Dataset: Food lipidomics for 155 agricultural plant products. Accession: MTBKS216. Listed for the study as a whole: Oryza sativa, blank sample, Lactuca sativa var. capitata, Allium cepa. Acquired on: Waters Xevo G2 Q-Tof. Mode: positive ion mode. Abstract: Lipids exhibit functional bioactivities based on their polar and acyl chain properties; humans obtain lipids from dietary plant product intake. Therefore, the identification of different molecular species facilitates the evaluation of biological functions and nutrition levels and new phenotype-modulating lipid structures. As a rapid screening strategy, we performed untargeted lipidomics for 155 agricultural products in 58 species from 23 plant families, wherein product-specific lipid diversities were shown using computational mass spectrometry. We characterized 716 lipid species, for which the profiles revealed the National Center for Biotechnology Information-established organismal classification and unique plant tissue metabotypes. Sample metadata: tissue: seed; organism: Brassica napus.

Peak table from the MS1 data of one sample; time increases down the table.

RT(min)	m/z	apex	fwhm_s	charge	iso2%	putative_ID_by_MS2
6.81	1030.856	2.6e3	11	1	-
6.83	884.729	1.3e4	5	1	21	C55H98NO7+
6.83	908.788	2.3e3	3	1	-
6.84	1060.895	3.0e3	4	1	-
6.85	938.777	3.4e3	5	1	58
6.88	934.803	6.4e3	6	1	20
6.88	951.780	2.1e3	6	1	-
6.89	910.743	2.2e4	5	1	23
6.89	988.839	3.0e3	8	-	-
6.89	860.730	2.9e3	6	1	-
6.89	862.750	2.3e3	6	1	27
6.91	984.818	8.9e3	16	-	-
6.95	961.820	5.8e3	6	-	-
6.95	888.760	7.5e3	10	1	-
6.96	1012.854	2.2e3	2	1	-
6.96	1000.809	2.6e3	4	-	-
6.96	1015.858	2.0e3	10	-	-
6.98	392.286	2.7e3	18	1	-
6.99	251.184	2.1e3	3	-	-
7.00	915.776	3.6e3	12	-	-
7.00	1031.862	2.7e3	7	-	-
7.00	936.759	2.3e3	4	1	-
7.00	420.320	2.3e3	65	-	-
7.01	860.729	4.7e3	4	1	66
7.01	1032.871	2.8e3	7	1	-
7.02	190.958	2.2e3	29	-	-
7.02	1030.859	3.9e3	6	-	-
7.02	862.697	3.0e3	5	-	-
7.02	420.316	2.4e3	9	-	-
7.03	914.774	5.7e3	13	-	-
7.03	228.197	2.2e3	16	1	-
7.03	1010.830	2.3e3	8	1	-
7.04	737.630	2.0e3	3	-	-
7.06	736.643	4.4e3	5	1	-
7.07	698.639	3.1e3	6	-	-
7.08	942.796	2.1e3	4	-	-
7.08	696.650	2.5e3	5	-	-
7.09	864.754	2.4e3	8	1	-
7.10	864.768	3.4e3	5	1	28
7.10	724.687	2.1e3	7	-	-
7.11	906.261	2.6e3	5	-	-
7.11	927.769	2.4e3	7	1	-
7.13	886.745	2.5e4	6	1	17
7.13	960.818	1.5e4	8	1	26	TG 56:4;O2, C59H106O8 [M+NH4]+
7.13	722.662	1.3e4	8	1	46	C45H84O5 [M+NH4]+
7.13	940.791	5.7e3	10	1	-
7.13	574.555	3.6e3	6	1	-
7.15	890.775	6.6e3	6	1	-
7.15	942.817	3.1e3	6	-	-
7.18	912.760	1.9e4	9	1	-
7.18	1015.870	2.2e3	8	-	-
7.18	995.812	2.1e3	5	-	-
7.18	991.775	2.0e3	9	1	-
7.20	986.833	2.1e4	9	1	-	C61H112NO8+
7.20	976.812	3.3e3	8	1	-
7.20	969.831	2.2e3	13	-	-
7.21	1030.862	2.7e3	14	-	-
7.23	673.589	2.6e3	4	1	-
7.24	936.818	5.0e3	5	1	-
7.25	1002.830	3.5e3	10	-	-
7.25	1043.894	3.4e3	11	-	-
7.27	966.808	1.5e4	6	1	38
7.27	1012.849	4.7e3	11	1	-
7.27	1003.840	3.8e3	7	1	-
7.28	962.834	1.7e4	6	1	28
7.30	864.702	6.8e3	4	1	18
7.32	1015.853	4.3e3	4	-	-
7.32	1056.877	2.3e3	6	1	-
7.33	988.849	2.5e4	5	1	27	C61H114NO8+
7.33	938.777	1.5e4	8	1	-	C57H105NNaO7+
7.33	1040.877	3.8e3	6	-	-
7.33	993.805	2.4e3	4	-	-
7.33	1013.863	2.3e3	6	-	-
7.35	392.286	2.8e3	97	-	-
7.36	916.791	9.9e3	8	1	-
7.36	995.821	2.7e3	7	-	-
7.37	862.746	1.1e4	5	1	24
7.37	919.803	2.4e3	6	-	-
7.38	891.725	6.6e3	4	-	-
7.38	768.662	5.7e3	5	1	-
7.38	857.533	2.5e3	5	1	109
7.39	750.628	3.5e3	6	1	-
7.39	399.342	2.0e3	6	-	-
7.41	942.809	1.0e4	11	1	-
7.41	1038.868	2.7e3	8	1	-
7.41	171.148	2.1e3	21	-	-
7.43	888.765	2.9e4	6	1	-
7.43	1058.892	8.2e3	8	1	87
7.43	929.788	2.6e3	7	1	42
7.43	965.804	2.4e3	7	-	-
7.46	576.570	3.7e3	5	-	-
7.46	395.367	2.0e3	6	-	-
7.48	170.129	3.3e3	178	1	-
7.49	914.781	1.9e4	6	1	-
7.49	692.603	2.5e3	10	1	-
7.49	930.815	2.1e3	6	-	-
7.51	968.828	1.9e4	11	1	-
7.53	989.851	4.3e3	9	-	-
7.53	1062.922	3.8e3	7	1	-
7.53	960.826	3.4e3	6	1	21
7.53	1055.894	2.0e3	10	-	-
7.56	1014.870	3.7e4	9	1	-
7.56	750.696	2.1e4	7	1	22	DG 44:2, C47H88O5 [M+NH4]+
7.56	918.813	1.3e4	7	1	25
7.56	840.708	5.9e3	8	1	39
7.56	1024.865	2.6e3	18	1	-
7.56	980.276	2.4e3	7	1	-
7.56	986.851	2.3e3	21	-	-
7.58	940.795	3.2e4	9	1	-
7.58	866.720	1.5e4	8	1	22
7.58	1043.901	5.3e3	8	-	-
7.58	994.845	3.0e3	9	-	-
7.58	981.826	2.4e3	11	1	43
7.58	987.837	2.3e3	7	-	-
7.61	907.814	2.6e3	10	-	-
7.61	1056.879	2.0e3	14	1	-
7.64	1030.862	6.9e3	11	1	-
7.66	892.736	4.8e4	7	1	23	TG 54:8, C57H94O6 [M+NH4]+
7.66	1049.864	2.9e3	6	1	-
7.66	934.771	2.4e3	7	-	-
7.68	990.863	6.0e3	9	1	-
7.71	1016.884	3.9e4	9	1	28
7.71	694.612	6.8e3	7	1	-
7.71	1021.841	2.8e3	10	1	-
7.74	966.810	6.1e4	7	1	-	C61H108NO7+
7.74	944.825	3.5e4	8	1	-	C59H110NO7+
7.74	945.826	2.1e4	13	-	-
7.74	1040.883	7.3e3	14	1	-
7.74	1007.840	5.3e3	8	1	31
7.74	1023.858	4.1e3	10	-	-
7.74	949.783	2.5e3	10	1	45
7.76	985.848	2.4e3	8	-	-
7.78	970.841	4.6e4	10	1	-
7.78	1012.863	3.6e3	13	1	-
7.78	936.802	2.4e3	20	-	-
7.78	891.782	2.2e3	13	-	-
7.78	935.805	2.0e3	22	-	-
7.81	916.794	3.8e4	7	1	25
7.81	842.721	1.2e4	7	1	-
7.81	958.824	3.8e3	11	1	34
7.81	1020.912	3.7e3	18	-	-
7.81	957.822	3.5e3	12	-	-
7.81	766.690	2.4e3	10	-	-
7.81	976.798	2.1e3	8	-	-
7.81	1011.867	2.0e3	10	-	-
7.88	942.810	5.1e4	8	1	-	C59H108NO7+
7.88	1047.928	1.5e4	18	-	-
7.88	996.858	8.0e3	12	1	-
7.88	984.844	3.9e3	9	-	-
7.88	983.815	2.4e3	13	-	-
7.91	868.737	7.6e4	8	1	20	TG 52:6, C55H94O6 [M+NH4]+
7.91	946.840	2.6e4	15	1	-
7.91	909.766	4.9e3	6	1	-
7.91	983.849	3.8e3	17	-	-
7.91	988.855	2.4e3	8	-	-
7.91	873.689	2.2e3	8	-	-
7.91	989.836	2.1e3	11	-	-
7.94	894.752	1.1e5	10	1	21
7.94	1042.897	9.3e4	10	1	-
7.94	1047.853	4.6e3	13	-	-
7.94	1083.928	4.3e3	10	1	-
7.94	792.703	2.4e3	15	-	-
7.94	987.864	2.0e3	8	-	-
7.98	968.826	7.8e4	8	1	-	C61H110NO7+
7.98	972.855	3.8e4	8	1	-
7.98	1009.851	6.8e3	8	1	-
7.98	937.811	3.6e3	12	-	-
7.98	1022.864	3.2e3	14	-	-
8.01	1058.896	1.8e4	8	1	29
8.01	818.718	4.4e3	14	-	-
8.01	856.738	3.3e3	6	-	-
8.01	1063.854	2.2e3	10	1	103
8.04	880.711	1.5e4	8	-	-
8.04	882.733	3.9e3	10	1	-
8.04	1051.883	2.6e3	19	1	-
8.08	1044.912	1.2e5	8	1	35
8.08	844.735	3.3e4	12	1	17	C53H98NO6+
8.08	994.840	1.7e4	8	1	-
8.08	1024.885	8.8e3	21	-	-
8.08	1085.935	5.9e3	14	1	-
8.08	1018.896	3.9e3	8	1	-
8.15	1048.941	1.5e4	19	-	-
8.15	1025.874	3.9e3	14	-	-
8.15	963.834	3.0e3	8	1	-
8.15	1004.831	2.9e3	10	1	-
8.15	806.730	2.0e3	12	-	-
8.18	870.750	1.6e5	10	1	20	TG 52:5, C55H96O6 [M+NH4]+
8.18	998.870	6.7e4	10	1	-
8.18	911.777	1.0e4	12	-	-
8.18	1040.885	7.1e3	14	1	-
8.18	1050.944	4.2e3	6	-	-
8.21	985.851	1.0e4	10	1	-
8.21	949.781	4.0e3	8	1	16
8.21	875.707	3.4e3	12	1	-
8.21	918.809	2.9e3	8	-	-
8.21	950.869	2.5e3	10	-	-
8.25	896.766	1.8e5	8	1	21	TG 54:6, C57H98O6 [M+NH4]+
8.25	944.823	1.1e5	10	1	25
8.25	1026.900	4.7e4	8	1	-	C65H120NO7+
8.25	937.796	7.7e3	6	1	-
